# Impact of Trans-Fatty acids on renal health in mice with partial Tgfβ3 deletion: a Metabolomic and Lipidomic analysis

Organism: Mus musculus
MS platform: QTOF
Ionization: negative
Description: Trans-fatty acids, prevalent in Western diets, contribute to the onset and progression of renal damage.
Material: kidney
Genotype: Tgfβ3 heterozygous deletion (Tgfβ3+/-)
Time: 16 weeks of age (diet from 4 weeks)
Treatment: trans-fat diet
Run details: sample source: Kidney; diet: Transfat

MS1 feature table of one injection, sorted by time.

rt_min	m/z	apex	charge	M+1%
13.53	122.931	9.0e2	-	-
13.54	378.919	1.5e3	-	-
13.54	236.951	8.4e2	-	-
13.56	221.948	2.3e3	-	-
13.56	352.855	1.7e3	-	-
13.58	262.860	9.8e2	-	-
13.58	311.962	9.4e2	-	-
13.59	352.860	1.5e3	-	-
13.59	239.904	1.0e3	-	-
13.59	294.954	1.0e3	-	-
13.59	377.949	8.7e2	-	-
13.61	499.969	1.1e3	-	-
13.61	57.951	9.4e2	-	-
13.61	953.106	9.0e2	-	-
13.63	353.202	2.4e3	-	-
13.63	845.535	1.3e3	-	-
13.63	340.985	1.1e3	-	-
13.63	981.940	1.0e3	-	-
13.63	134.895	8.6e2	-	-
13.64	682.057	1.2e3	-	-
13.64	666.071	8.6e2	-	-
13.66	892.085	2.5e3	-	-
13.66	761.580	1.9e3	-	-
13.66	282.010	9.1e2	-	-
13.68	894.083	2.1e3	-	-
13.69	844.532	2.6e3	-	-
13.69	990.029	1.8e3	2	100
13.71	966.469	1.8e3	1	52
13.71	608.038	1.2e3	-	-
13.71	952.106	1.1e3	-	-
13.71	976.425	1.1e3	1	61
13.71	912.518	8.8e2	-	-
13.73	907.432	2.4e3	-	-
13.73	744.496	1.8e3	-	-
13.73	892.467	1.5e3	1	64
13.73	960.454	9.7e2	1	67
13.74	908.435	2.3e3	1	46
13.74	860.478	1.1e3	-	-
13.76	893.086	1.9e3	-	-
13.76	975.420	9.6e2	-	-
